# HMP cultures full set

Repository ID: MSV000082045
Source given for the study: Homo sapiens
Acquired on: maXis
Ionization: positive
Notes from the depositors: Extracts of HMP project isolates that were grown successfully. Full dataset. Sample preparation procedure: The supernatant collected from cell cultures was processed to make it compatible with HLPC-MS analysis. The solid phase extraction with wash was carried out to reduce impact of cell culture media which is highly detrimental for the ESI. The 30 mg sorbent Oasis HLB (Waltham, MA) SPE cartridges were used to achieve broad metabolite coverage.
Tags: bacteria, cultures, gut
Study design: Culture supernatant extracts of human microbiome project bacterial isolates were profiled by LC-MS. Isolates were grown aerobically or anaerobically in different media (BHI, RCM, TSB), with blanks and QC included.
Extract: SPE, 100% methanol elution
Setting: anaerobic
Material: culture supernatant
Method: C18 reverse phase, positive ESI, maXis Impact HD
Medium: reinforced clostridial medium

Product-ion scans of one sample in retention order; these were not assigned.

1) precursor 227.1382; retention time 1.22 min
84.087 , 10;
125.083 , 9;
130.067 , 17;
134.082 , 9;
136.115 , 10;
137.103 , 9;
139.095 , 12;
142.058 , 9;
157.973 , 9;
163.052 , 11;
166.066 , 13;
168.118 , 10;
174.035 , 11;
181.094 , 14;
184.111 , 14;
184.961 , 9;
204.964 , 10;
227.135 , 100

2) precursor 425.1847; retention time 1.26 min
110.073 , 7;
112.086 , 4;
113.069 , 4;
120.075 , 4;
127.086 , 3;
136.074 , 6;
165.076 , 9;
171.075 , 3;
190.074 , 4;
207.085 , 3;
235.079 , 16;
253.114 , 8;
292.107 , 5;
320.145 , 3;
343.654 , 24;
344.150 , 6;
349.130 , 5;
425.185 , 100

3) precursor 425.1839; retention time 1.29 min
110.068 , 4;
117.060 , 4;
120.078 , 4;
136.074 , 7;
138.065 , 3;
165.074 , 5;
177.095 , 5;
182.081 , 5;
193.069 , 3;
211.141 , 5;
235.080 , 7;
253.114 , 3;
323.158 , 4;
343.166 , 5;
343.653 , 27;
344.150 , 8;
416.668 , 5;
425.183 , 100

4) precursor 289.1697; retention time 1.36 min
84.079 , 31;
123.041 , 16;
129.100 , 100;
136.073 , 58;
156.071 , 17;
165.054 , 40;
182.132 , 17;
184.149 , 21;
200.139 , 19;
231.114 , 17;
244.809 , 19;
274.057 , 16;
279.136 , 30;
280.130 , 27;
280.156 , 24;
281.195 , 44;
282.179 , 30;
287.315 , 19

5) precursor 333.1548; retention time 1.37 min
84.079 , 15;
84.962 , 12;
96.064 , 14;
112.084 , 8;
117.052 , 7;
120.079 , 16;
122.058 , 14;
126.100 , 8;
126.114 , 7;
127.080 , 7;
129.105 , 8;
150.053 , 8;
153.064 , 9;
163.084 , 7;
170.093 , 19;
194.102 , 7;
291.135 , 10;
333.154 , 100

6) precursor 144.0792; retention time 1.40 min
80.014 , 4;
81.031 , 6;
84.960 , 18;
117.044 , 5;
120.025 , 6;
122.017 , 5;
127.036 , 7;
144.081 , 100

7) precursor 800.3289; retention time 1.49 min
155.083 , 5;
261.119 , 12;
280.095 , 100;
281.096 , 8;
282.090 , 4;
283.105 , 39;
284.113 , 5;
299.070 , 8;
317.082 , 21;
335.088 , 36;
336.096 , 10;
345.075 , 11;
363.085 , 46;
410.154 , 77;
410.653 , 27;
411.155 , 8;
559.191 , 8;
605.193 , 6

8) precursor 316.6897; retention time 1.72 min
86.095 , 21;
103.051 , 16;
120.080 , 100;
125.072 , 14;
153.102 , 18;
171.073 , 14;
171.096 , 16;
199.091 , 10;
199.114 , 17;
242.146 , 11;
244.171 , 48;
245.173 , 12;
255.076 , 11;
256.137 , 13;
286.163 , 40;
288.149 , 11;
300.168 , 27;
315.140 , 12

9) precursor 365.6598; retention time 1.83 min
86.098 , 42;
120.080 , 23;
121.063 , 26;
136.073 , 100;
145.059 , 18;
151.091 , 16;
156.072 , 16;
174.091 , 16;
178.048 , 15;
182.076 , 22;
204.946 , 14;
237.089 , 15;
251.143 , 16;
256.056 , 15;
285.146 , 18;
303.063 , 16;
308.146 , 24;
345.076 , 24

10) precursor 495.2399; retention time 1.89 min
136.076 , 12;
173.057 , 4;
230.111 , 12;
259.114 , 100;
260.113 , 11;
374.169 , 5

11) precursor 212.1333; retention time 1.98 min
84.081 , 100;
84.961 , 20;
86.094 , 81;
88.036 , 24;
91.053 , 36;
112.072 , 25;
119.046 , 51;
129.100 , 18;
131.977 , 26;
133.083 , 18;
136.075 , 91;
137.076 , 19;
143.999 , 17;
147.003 , 17;
147.043 , 25;
153.067 , 24;
190.062 , 29;
197.027 , 18

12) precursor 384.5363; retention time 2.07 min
86.098 , 18;
101.069 , 29;
110.068 , 100;
155.091 , 37;
169.133 , 22;
181.090 , 18;
197.126 , 28;
217.117 , 32;
229.154 , 21;
259.130 , 19;
266.125 , 21;
283.123 , 13;
286.175 , 58;
314.174 , 18;
315.151 , 46;
354.655 , 14;
363.177 , 90;
363.670 , 18

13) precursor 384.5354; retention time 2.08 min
84.043 , 40;
86.095 , 54;
110.070 , 84;
128.068 , 27;
155.089 , 35;
183.146 , 25;
197.126 , 28;
217.117 , 37;
229.153 , 68;
259.134 , 22;
266.124 , 53;
270.815 , 22;
286.174 , 97;
296.159 , 37;
314.167 , 26;
315.151 , 51;
363.175 , 100;
363.673 , 31

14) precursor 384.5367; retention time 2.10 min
84.043 , 54;
86.094 , 41;
110.070 , 99;
155.093 , 40;
183.147 , 30;
211.145 , 18;
217.118 , 34;
235.119 , 19;
266.127 , 33;
271.152 , 28;
286.176 , 47;
296.158 , 26;
314.171 , 28;
315.152 , 33;
354.171 , 22;
363.178 , 100;
363.678 , 26;
382.222 , 21

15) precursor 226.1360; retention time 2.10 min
86.096 , 12;
91.050 , 11;
125.070 , 23;
136.074 , 8;
153.096 , 13;
181.097 , 100;
185.127 , 6;
226.137 , 4

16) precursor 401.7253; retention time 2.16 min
84.079 , 42;
101.069 , 4;
129.100 , 20;
130.048 , 17;
136.074 , 19;
147.074 , 27;
155.116 , 6;
181.131 , 12;
183.148 , 6;
227.101 , 14;
244.128 , 100;
245.131 , 9;
261.124 , 8;
266.167 , 5;
281.195 , 6;
282.179 , 6;
299.208 , 28;
396.257 , 11

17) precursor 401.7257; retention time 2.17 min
84.079 , 39;
129.100 , 18;
130.047 , 12;
136.075 , 23;
147.074 , 26;
155.116 , 6;
181.132 , 7;
182.128 , 6;
183.111 , 8;
183.146 , 6;
227.100 , 17;
233.127 , 9;
244.128 , 100;
245.132 , 10;
261.120 , 8;
281.196 , 8;
299.206 , 24;
396.258 , 12

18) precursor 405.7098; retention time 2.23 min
84.042 , 10;
84.079 , 18;
86.095 , 24;
110.069 , 11;
119.049 , 14;
120.079 , 27;
129.101 , 27;
130.046 , 10;
136.074 , 100;
137.077 , 11;
147.042 , 12;
147.072 , 10;
181.095 , 9;
244.129 , 40;
257.158 , 9;
292.127 , 10;
391.195 , 8;
405.708 , 11

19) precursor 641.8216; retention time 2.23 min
110.069 , 13;
155.091 , 14;
166.061 , 12;
217.116 , 34;
235.118 , 15;
241.112 , 7;
252.078 , 8;
266.124 , 8;
269.105 , 35;
314.169 , 100;
315.173 , 17;
363.176 , 16;
380.172 , 7;
397.166 , 19;
485.237 , 12;
485.741 , 15;
533.765 , 12;
641.821 , 60

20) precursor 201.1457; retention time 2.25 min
86.094 , 100;
87.097 , 7;
98.055 , 6;
112.086 , 9;
115.083 , 10;
129.101 , 4;
132.098 , 10;
157.109 , 6;
158.092 , 8;
175.121 , 12;
183.145 , 5;
185.103 , 8

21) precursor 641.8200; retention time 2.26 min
86.094 , 13;
110.071 , 12;
129.100 , 15;
155.083 , 10;
166.062 , 16;
217.117 , 42;
235.117 , 12;
269.106 , 39;
314.169 , 100;
315.173 , 21;
363.177 , 12;
391.171 , 10;
397.163 , 31;
485.237 , 18;
485.744 , 14;
533.764 , 13;
534.269 , 10;
641.819 , 65

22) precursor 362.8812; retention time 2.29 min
84.079 , 26;
86.095 , 100;
110.071 , 14;
120.079 , 18;
129.102 , 13;
130.047 , 4;
136.073 , 10;
139.085 , 5;
141.099 , 12;
156.076 , 5;
157.105 , 4;
159.090 , 5;
166.084 , 5;
169.095 , 7;
185.126 , 8;
186.123 , 4;
199.180 , 15;
339.242 , 5

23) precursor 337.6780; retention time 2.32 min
84.043 , 6;
86.095 , 5;
130.048 , 19;
136.073 , 10;
143.116 , 65;
144.119 , 7;
147.076 , 16;
171.112 , 14;
227.103 , 8;
233.128 , 20;
244.128 , 100;
245.130 , 10;
261.122 , 11

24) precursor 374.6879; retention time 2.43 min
84.043 , 9;
102.053 , 6;
104.051 , 7;
120.078 , 6;
129.102 , 6;
130.087 , 5;
147.112 , 11;
167.080 , 54;
168.082 , 5;
185.091 , 33;
215.083 , 12;
217.133 , 14;
226.154 , 8;
233.096 , 37;
243.080 , 5;
244.164 , 100;
245.144 , 11;
245.166 , 14

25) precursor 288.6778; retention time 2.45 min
86.095 , 21;
110.070 , 100;
116.069 , 84;
117.072 , 5;
138.065 , 6;
178.132 , 22;
223.154 , 38;
251.149 , 45;
252.153 , 4

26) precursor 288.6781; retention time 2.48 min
83.060 , 5;
86.095 , 24;
110.070 , 100;
111.074 , 6;
116.069 , 82;
117.071 , 5;
178.133 , 25;
223.154 , 40;
224.158 , 4;
251.149 , 46;
252.153 , 7

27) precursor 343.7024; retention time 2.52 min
112.086 , 19;
113.070 , 6;
120.079 , 12;
127.085 , 17;
142.097 , 31;
154.096 , 7;
155.081 , 18;
156.094 , 16;
157.106 , 10;
169.107 , 35;
183.147 , 7;
186.134 , 23;
197.102 , 15;
214.129 , 49;
217.132 , 8;
229.154 , 100;
230.158 , 12;
311.180 , 14

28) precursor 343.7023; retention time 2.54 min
112.086 , 16;
120.079 , 11;
127.085 , 10;
142.096 , 35;
155.080 , 8;
156.094 , 16;
157.107 , 5;
169.107 , 19;
183.148 , 5;
186.134 , 13;
197.102 , 7;
214.129 , 32;
217.131 , 6;
229.154 , 100;
230.158 , 12;
311.183 , 8

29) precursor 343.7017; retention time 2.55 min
112.086 , 13;
120.079 , 9;
127.086 , 11;
142.096 , 36;
155.080 , 5;
156.094 , 24;
157.108 , 5;
169.108 , 14;
183.148 , 6;
186.133 , 9;
197.102 , 8;
214.128 , 25;
215.132 , 4;
216.131 , 5;
217.133 , 4;
229.154 , 100;
230.155 , 11;
311.180 , 9

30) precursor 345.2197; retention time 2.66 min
86.095 , 32;
95.064 , 9;
110.069 , 100;
111.079 , 8;
116.070 , 40;
129.101 , 8;
178.132 , 30;
183.152 , 9;
184.091 , 11;
207.160 , 8;
223.153 , 73;
224.158 , 12;
229.155 , 48;
230.161 , 13;
231.109 , 10;
233.135 , 9;
251.148 , 62;
345.223 , 8

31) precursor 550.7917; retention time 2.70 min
120.080 , 6;
127.085 , 6;
136.074 , 28;
155.080 , 20;
183.148 , 11;
213.086 , 8;
217.132 , 13;
230.112 , 100;
231.115 , 9;
235.143 , 15;
245.127 , 10;
252.133 , 4;
263.138 , 9;
337.221 , 12;
365.217 , 17

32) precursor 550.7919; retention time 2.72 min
120.079 , 5;
133.062 , 5;
136.074 , 25;
155.080 , 21;
183.147 , 10;
213.085 , 8;
217.132 , 14;
230.112 , 100;
231.115 , 12;
235.143 , 17;
240.168 , 4;
245.127 , 10;
252.132 , 4;
263.138 , 7;
337.224 , 13;
360.193 , 5;
365.218 , 18;
366.219 , 5

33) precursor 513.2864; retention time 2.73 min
84.043 , 7;
86.095 , 8;
98.059 , 6;
101.070 , 5;
120.079 , 17;
126.053 , 9;
167.115 , 6;
171.148 , 30;
195.112 , 6;
199.144 , 15;
217.131 , 15;
227.101 , 6;
245.112 , 100;
246.113 , 10;
292.161 , 5;
342.177 , 18;
344.181 , 7;
455.264 , 8

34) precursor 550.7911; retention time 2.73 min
120.080 , 7;
127.083 , 4;
136.074 , 22;
155.080 , 16;
183.148 , 7;
213.085 , 7;
217.131 , 8;
230.112 , 100;
231.103 , 12;
235.142 , 17;
245.127 , 10;
263.138 , 12;
337.221 , 14;
365.215 , 17;
366.218 , 5;
399.201 , 5

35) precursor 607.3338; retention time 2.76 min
86.094 , 8;
120.081 , 7;
136.074 , 15;
155.081 , 8;
183.148 , 8;
185.164 , 10;
213.085 , 8;
213.158 , 9;
217.130 , 8;
230.112 , 100;
231.115 , 13;
245.127 , 6;
252.133 , 5;
337.222 , 8;
365.216 , 7;
408.194 , 5;
594.325 , 11

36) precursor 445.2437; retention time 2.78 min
119.047 , 6;
120.080 , 13;
127.086 , 15;
136.074 , 100;
137.076 , 10;
155.080 , 20;
217.133 , 21;
229.154 , 63;
230.158 , 6;
235.142 , 66;
236.144 , 10;
245.127 , 20;
263.136 , 18;
286.174 , 14;
383.228 , 60;
384.230 , 12;
399.201 , 31;
400.202 , 8

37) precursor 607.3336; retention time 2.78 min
86.095 , 10;
120.079 , 6;
127.086 , 6;
136.073 , 19;
155.081 , 18;
183.149 , 13;
185.162 , 17;
213.087 , 10;
213.161 , 11;
217.132 , 11;
230.112 , 100;
231.113 , 10;
245.128 , 8;
337.221 , 10;
365.219 , 11;
380.191 , 4;
594.321 , 6;
595.328 , 5

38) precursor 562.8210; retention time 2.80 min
86.095 , 15;
118.085 , 52;
120.080 , 53;
171.148 , 63;
195.111 , 20;
199.106 , 45;
199.143 , 40;
217.131 , 51;
227.100 , 68;
245.123 , 36;
292.164 , 28;
326.170 , 24;
340.689 , 19;
342.177 , 44;
344.182 , 100;
345.185 , 21;
427.269 , 17;
455.264 , 36

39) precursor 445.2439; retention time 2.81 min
86.095 , 10;
127.083 , 18;
136.074 , 100;
155.081 , 41;
156.077 , 9;
217.131 , 29;
218.133 , 9;
229.155 , 54;
230.156 , 8;
235.144 , 68;
245.130 , 23;
263.138 , 14;
314.184 , 8;
337.230 , 13;
383.228 , 47;
384.230 , 8;
399.202 , 34;
400.214 , 10

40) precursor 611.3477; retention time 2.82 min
84.044 , 7;
86.095 , 9;
101.069 , 5;
120.079 , 18;
169.133 , 22;
195.111 , 4;
197.127 , 22;
217.129 , 5;
245.113 , 100;
246.118 , 8;
295.186 , 5;
296.194 , 13;
342.181 , 8;
367.267 , 5;
395.265 , 9;
425.256 , 4;
455.264 , 5;
583.325 , 16

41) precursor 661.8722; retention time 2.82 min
86.097 , 31;
101.069 , 13;
110.071 , 12;
120.080 , 24;
129.101 , 12;
171.112 , 16;
197.126 , 21;
199.108 , 12;
217.131 , 15;
230.116 , 12;
244.130 , 39;
245.111 , 100;
246.116 , 18;
298.175 , 16;
326.207 , 12;
383.224 , 11;
455.263 , 14;
496.308 , 10

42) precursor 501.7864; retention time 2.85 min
86.095 , 36;
120.080 , 20;
127.090 , 12;
136.074 , 73;
155.082 , 16;
185.163 , 46;
213.159 , 30;
217.129 , 18;
229.154 , 100;
230.156 , 13;
245.127 , 19;
246.129 , 11;
286.176 , 12;
376.224 , 13;
383.229 , 47;
384.230 , 11;
399.204 , 20;
408.194 , 16

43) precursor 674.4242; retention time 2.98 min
86.094 , 26;
110.070 , 69;
116.069 , 10;
183.148 , 35;
184.151 , 11;
208.144 , 100;
209.141 , 16;
211.143 , 26;
236.138 , 99;
237.139 , 10;
326.205 , 49;
349.221 , 91;
350.225 , 16;
439.289 , 13;
446.274 , 12;
559.363 , 23;
560.366 , 25;
674.421 , 69

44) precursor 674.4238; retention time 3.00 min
84.078 , 14;
86.092 , 32;
110.069 , 52;
178.134 , 13;
183.145 , 28;
208.144 , 42;
211.140 , 16;
229.152 , 16;
236.137 , 100;
252.167 , 12;
326.201 , 26;
327.207 , 16;
349.223 , 62;
350.225 , 13;
439.286 , 30;
559.356 , 34;
560.360 , 24;
674.426 , 95

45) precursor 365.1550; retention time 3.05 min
78.037 , 4;
99.079 , 11;
110.008 , 6;
120.995 , 5;
131.056 , 4;
146.061 , 78;
147.066 , 5;
148.076 , 15;
174.093 , 100;
176.101 , 16;
190.053 , 46;
204.051 , 7;
218.082 , 24;
221.078 , 9;
267.083 , 33;
295.113 , 21;
296.119 , 5;
319.149 , 5

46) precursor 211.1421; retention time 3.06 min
78.033 , 6;
84.961 , 5;
85.064 , 5;
86.093 , 7;
98.058 , 10;
105.071 , 8;
114.094 , 8;
144.008 , 5;
154.100 , 6;
155.155 , 7;
157.071 , 8;
160.076 , 11;
162.078 , 11;
164.110 , 6;
169.086 , 8;
185.069 , 5;
201.062 , 7;
211.140 , 100

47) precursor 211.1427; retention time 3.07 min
86.095 , 13;
98.060 , 6;
99.058 , 7;
105.068 , 7;
122.071 , 6;
126.013 , 5;
134.080 , 8;
136.096 , 7;
140.147 , 6;
143.995 , 7;
161.076 , 5;
162.069 , 5;
164.067 , 6;
167.049 , 8;
186.999 , 9;
193.122 , 5;
194.101 , 6;
211.147 , 100

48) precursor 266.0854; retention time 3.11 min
78.965 , 31;
100.077 , 11;
102.985 , 13;
107.993 , 9;
120.009 , 25;
120.991 , 11;
124.109 , 10;
131.072 , 9;
150.987 , 41;
152.983 , 11;
168.013 , 52;
170.010 , 11;
172.076 , 12;
174.092 , 9;
193.086 , 9;
211.112 , 10;
218.084 , 100;
219.087 , 11

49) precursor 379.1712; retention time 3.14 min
88.020 , 7;
99.079 , 5;
134.026 , 17;
146.062 , 100;
147.064 , 6;
148.077 , 46;
149.080 , 4;
154.120 , 4;
174.093 , 31;
176.106 , 6;
232.097 , 9;
281.097 , 16;
333.167 , 6;
379.173 , 11

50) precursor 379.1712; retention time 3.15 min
78.036 , 4;
88.019 , 7;
99.079 , 10;
134.025 , 27;
146.062 , 69;
148.022 , 5;
148.078 , 31;
174.094 , 100;
175.095 , 8;
176.108 , 25;
204.067 , 7;
232.101 , 7;
263.085 , 6;
281.097 , 13;
282.108 , 4;
309.128 , 10;
361.156 , 6;
379.167 , 15

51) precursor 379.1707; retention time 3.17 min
86.098 , 4;
99.082 , 4;
134.022 , 21;
146.062 , 32;
148.078 , 15;
154.132 , 5;
156.075 , 6;
174.093 , 100;
175.099 , 8;
176.108 , 32;
204.068 , 16;
208.083 , 8;
281.097 , 19;
309.124 , 9;
319.157 , 4;
331.122 , 7;
379.173 , 16

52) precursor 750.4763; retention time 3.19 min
86.095 , 17;
110.066 , 8;
120.074 , 8;
130.051 , 11;
147.078 , 25;
244.130 , 100;
245.110 , 8;
245.134 , 13;
310.212 , 15;
376.717 , 7;
401.175 , 7;
440.252 , 70;
444.241 , 9;
503.176 , 7;
507.345 , 13;
553.330 , 7;
568.782 , 7;
747.404 , 9

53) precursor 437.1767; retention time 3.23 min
99.078 , 17;
122.023 , 8;
131.992 , 5;
140.105 , 5;
168.101 , 9;
195.034 , 6;
216.035 , 5;
218.084 , 100;
219.084 , 12;
220.098 , 9;
241.029 , 5;
241.135 , 6;
266.036 , 10;
293.101 , 7;
308.162 , 5;
318.181 , 7;
339.105 , 44;
427.164 , 6

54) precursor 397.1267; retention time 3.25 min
107.994 , 10;
114.090 , 11;
122.021 , 12;
165.982 , 11;
174.093 , 26;
176.112 , 19;
190.054 , 13;
206.067 , 13;
208.081 , 13;
253.040 , 13;
266.137 , 18;
298.169 , 14;
299.056 , 32;
327.086 , 100;
351.118 , 19;
352.197 , 11;
354.078 , 14;
377.168 , 11

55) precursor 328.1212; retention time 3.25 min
126.053 , 10;
140.068 , 7;
156.044 , 6;
184.041 , 31;
185.040 , 4;
202.053 , 4;
230.047 , 100;
231.051 , 8;
231.074 , 6;
328.119 , 66

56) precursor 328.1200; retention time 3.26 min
126.053 , 6;
156.043 , 6;
184.040 , 34;
202.055 , 8;
230.047 , 100;
231.055 , 6;
328.121 , 51

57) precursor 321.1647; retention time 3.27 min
146.062 , 92;
174.094 , 100;
175.096 , 4;
176.089 , 5;
223.094 , 15;
251.123 , 13;
321.163 , 20

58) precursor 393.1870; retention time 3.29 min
88.018 , 10;
99.078 , 12;
123.077 , 5;
134.022 , 15;
154.122 , 12;
160.076 , 100;
161.081 , 14;
162.089 , 31;
166.051 , 6;
174.093 , 25;
177.124 , 8;
193.042 , 5;
232.096 , 15;
255.176 , 5;
277.129 , 6;
295.111 , 16;
323.078 , 6;
383.184 , 6

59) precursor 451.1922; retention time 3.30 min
88.021 , 15;
99.079 , 8;
122.027 , 12;
134.025 , 43;
192.013 , 29;
202.089 , 19;
216.104 , 13;
218.083 , 100;
219.091 , 10;
220.099 , 24;
232.103 , 13;
234.115 , 40;
307.116 , 15;
353.119 , 69;
354.122 , 10;
355.116 , 9;
405.189 , 14;
451.196 , 11

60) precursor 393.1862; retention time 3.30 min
85.061 , 18;
88.020 , 28;
134.027 , 15;
160.079 , 99;
161.079 , 24;
162.092 , 56;
174.094 , 100;
176.109 , 44;
208.079 , 20;
214.085 , 11;
215.108 , 12;
232.094 , 14;
241.087 , 18;
245.135 , 13;
277.112 , 11;
295.116 , 15;
309.132 , 21;
310.132 , 13

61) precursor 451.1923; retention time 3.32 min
88.019 , 14;
122.026 , 13;
134.025 , 31;
192.010 , 12;
202.089 , 24;
216.103 , 24;
218.084 , 100;
219.087 , 17;
220.099 , 26;
232.099 , 33;
234.115 , 33;
307.112 , 29;
335.105 , 7;
353.119 , 65;
354.121 , 6;
355.258 , 9;
405.185 , 13;
451.188 , 8

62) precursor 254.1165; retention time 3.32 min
86.097 , 18;
89.044 , 8;
89.061 , 11;
125.985 , 8;
130.066 , 17;
136.051 , 11;
136.924 , 15;
145.074 , 10;
165.089 , 8;
182.905 , 15;
191.014 , 12;
194.068 , 11;
196.088 , 15;
198.051 , 14;
212.148 , 44;
236.118 , 13;
250.077 , 9;
254.117 , 100

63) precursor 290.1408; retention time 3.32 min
76.025 , 11;
86.990 , 12;
90.976 , 20;
99.080 , 44;
110.070 , 12;
110.099 , 11;
120.078 , 10;
122.025 , 100;
174.094 , 13;
190.123 , 15;
192.069 , 17;
220.100 , 30;
221.103 , 19;
242.996 , 13;
270.967 , 15;
275.078 , 12;
279.047 , 10;
279.120 , 12

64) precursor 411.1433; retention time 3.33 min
110.009 , 28;
126.087 , 13;
134.024 , 17;
148.969 , 15;
154.120 , 12;
165.995 , 23;
176.117 , 13;
178.032 , 13;
180.050 , 16;
206.067 , 36;
206.087 , 15;
212.020 , 13;
264.071 , 15;
313.070 , 100;
341.100 , 43;
368.200 , 12;
393.147 , 13;
411.145 , 42

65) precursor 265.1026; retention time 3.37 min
90.974 , 12;
173.094 , 8;
203.021 , 7;
205.119 , 9;
207.054 , 8;
223.042 , 13;
240.999 , 8;
242.075 , 6;
265.101 , 100

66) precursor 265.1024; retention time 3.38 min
115.112 , 12;
118.944 , 16;
125.073 , 10;
136.075 , 7;
168.076 , 11;
175.083 , 5;
175.101 , 10;
193.079 , 10;
206.090 , 8;
224.093 , 11;
228.132 , 12;
229.162 , 8;
235.073 , 8;
244.020 , 11;
248.168 , 10;
265.102 , 100

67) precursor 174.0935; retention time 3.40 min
74.927 , 3;
90.907 , 2;
99.078 , 27;
128.104 , 2;
131.997 , 2;
142.037 , 3;
149.031 , 2;
149.843 , 2;
150.013 , 11;
151.934 , 2;
160.067 , 2;
174.092 , 100

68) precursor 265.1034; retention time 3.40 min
78.965 , 10;
108.993 , 10;
124.023 , 18;
125.027 , 11;
154.054 , 11;
173.163 , 13;
174.090 , 86;
175.022 , 11;
175.097 , 43;
177.036 , 10;
180.021 , 16;
180.067 , 11;
193.082 , 11;
196.074 , 10;
201.997 , 10;
223.099 , 16;
241.063 , 11;
265.102 , 100

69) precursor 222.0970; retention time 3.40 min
78.964 , 4;
99.079 , 10;
106.996 , 18;
124.023 , 14;
174.094 , 100;
175.096 , 11

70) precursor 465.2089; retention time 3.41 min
88.019 , 19;
118.029 , 31;
120.026 , 15;
134.027 , 100;
135.027 , 19;
136.043 , 18;
181.036 , 17;
197.040 , 14;
208.017 , 19;
215.030 , 23;
232.095 , 33;
234.118 , 43;
247.096 , 17;
269.116 , 18;
321.130 , 14;
367.135 , 26;
376.060 , 21;
465.212 , 18

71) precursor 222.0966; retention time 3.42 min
78.966 , 6;
99.077 , 7;
106.997 , 17;
124.024 , 13;
174.093 , 100;
175.094 , 5;
176.089 , 6;
222.095 , 5

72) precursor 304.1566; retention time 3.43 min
90.035 , 61;
99.051 , 9;
99.082 , 33;
111.110 , 8;
118.032 , 76;
126.049 , 8;
128.038 , 10;
136.042 , 100;
157.104 , 10;
184.121 , 14;
206.101 , 12;
216.102 , 33;
234.112 , 65;
235.104 , 14;
256.877 , 8;
281.036 , 9;
283.124 , 9;
304.159 , 8

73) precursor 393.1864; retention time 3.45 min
99.081 , 5;
151.981 , 5;
174.093 , 100;
175.096 , 5;
176.109 , 22;
218.084 , 44;
249.107 , 6;
295.112 , 55;
347.175 , 5;
393.181 , 5

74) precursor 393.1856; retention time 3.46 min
99.077 , 5;
174.093 , 100;
175.097 , 8;
176.107 , 10;
218.082 , 47;
232.083 , 5;
249.108 , 7;
295.113 , 59;
296.118 , 8;
355.261 , 4;
393.182 , 9
